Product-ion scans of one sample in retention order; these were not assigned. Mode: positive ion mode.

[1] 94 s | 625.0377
  623.031 Th / 19
  622.029 Th / 100
  558.017 Th / 5
  541.009 Th / 2
  540.006 Th / 13
  477.990 Th / 5
  475.994 Th / 3
  455.988 Th / 3
  415.972 Th / 2
  413.977 Th / 2
  393.971 Th / 3
  351.960 Th / 1
  331.954 Th / 2

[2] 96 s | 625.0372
  623.032 Th / 19
  622.029 Th / 100
  558.017 Th / 4
  541.008 Th / 2
  540.006 Th / 12
  477.990 Th / 5
  475.995 Th / 3
  455.988 Th / 2
  415.973 Th / 1
  413.977 Th / 2
  393.971 Th / 3
  331.955 Th / 2

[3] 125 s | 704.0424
  645.005 Th / 10
  644.008 Th / 100
  602.025 Th / 11
  409.909 Th / 5

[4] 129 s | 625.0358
  623.032 Th / 20
  622.029 Th / 100
  558.017 Th / 4
  541.009 Th / 2
  540.006 Th / 12
  477.990 Th / 4
  475.994 Th / 2
  455.986 Th / 2
  415.974 Th / 2
  413.977 Th / 2
  393.972 Th / 2
  351.960 Th / 1
  331.954 Th / 1

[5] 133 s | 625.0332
  623.032 Th / 20
  622.029 Th / 100
  558.018 Th / 4
  541.009 Th / 2
  540.006 Th / 13
  477.990 Th / 5
  475.994 Th / 3
  455.988 Th / 3
  415.972 Th / 2
  413.977 Th / 2
  393.972 Th / 3
  351.962 Th / 1
  331.953 Th / 2
  289.943 Th / 1

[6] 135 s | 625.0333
  623.031 Th / 20
  622.029 Th / 100
  558.016 Th / 4
  541.008 Th / 2
  540.006 Th / 12
  477.989 Th / 5
  475.993 Th / 2
  455.989 Th / 2
  415.972 Th / 2
  413.978 Th / 2
  393.971 Th / 2
  351.959 Th / 1
  331.955 Th / 2

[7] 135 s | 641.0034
  602.024 Th / 100
  582.020 Th / 30
  517.999 Th / 33

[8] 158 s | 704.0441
  646.009 Th / 4
  645.014 Th / 14
  644.011 Th / 100
  643.941 Th / 6
  622.031 Th / 6
  602.019 Th / 6
  84.081 Th / 4

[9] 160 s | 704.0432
  645.012 Th / 11
  644.012 Th / 100
  602.033 Th / 10
  84.961 Th / 4
  84.081 Th / 9

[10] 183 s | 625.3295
  623.032 Th / 28
  622.029 Th / 100
  558.018 Th / 4
  541.009 Th / 2
  540.006 Th / 12
  477.989 Th / 5
  475.995 Th / 3
  455.988 Th / 3
  415.974 Th / 2
  413.977 Th / 2
  393.972 Th / 3
  351.961 Th / 1
  331.953 Th / 2
  289.942 Th / 1
  209.103 Th / 1

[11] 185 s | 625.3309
  623.032 Th / 26
  622.029 Th / 100
  558.017 Th / 4
  541.011 Th / 3
  540.006 Th / 12
  477.990 Th / 4
  475.993 Th / 3
  455.989 Th / 3
  415.974 Th / 2
  413.977 Th / 2
  393.970 Th / 3
  351.962 Th / 1
  331.954 Th / 2
  289.943 Th / 1

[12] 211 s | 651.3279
  651.328 Th / 20
  622.027 Th / 3
  600.802 Th / 7
  424.238 Th / 4
  423.234 Th / 15
  417.246 Th / 12
  353.199 Th / 6
  352.199 Th / 45
  350.184 Th / 10
  348.157 Th / 4
  322.187 Th / 4
  304.177 Th / 4
  288.201 Th / 10
  261.130 Th / 4
  251.154 Th / 5
  240.116 Th / 11
  239.115 Th / 100
  233.127 Th / 8
  223.155 Th / 10
  222.088 Th / 10
  221.108 Th / 4
  211.120 Th / 15
  196.095 Th / 5
  195.087 Th / 20
  175.119 Th / 18
  167.093 Th / 19
  166.061 Th / 10
  110.071 Th / 12

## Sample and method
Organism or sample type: Homo sapiens
Instrument: maXis
Run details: extract: ethanol-water (9:1); method: C18 reverse phase, positive ESI, Bruker maXis Impact HD; clinical group: AIDS; material: blood plasma
Title: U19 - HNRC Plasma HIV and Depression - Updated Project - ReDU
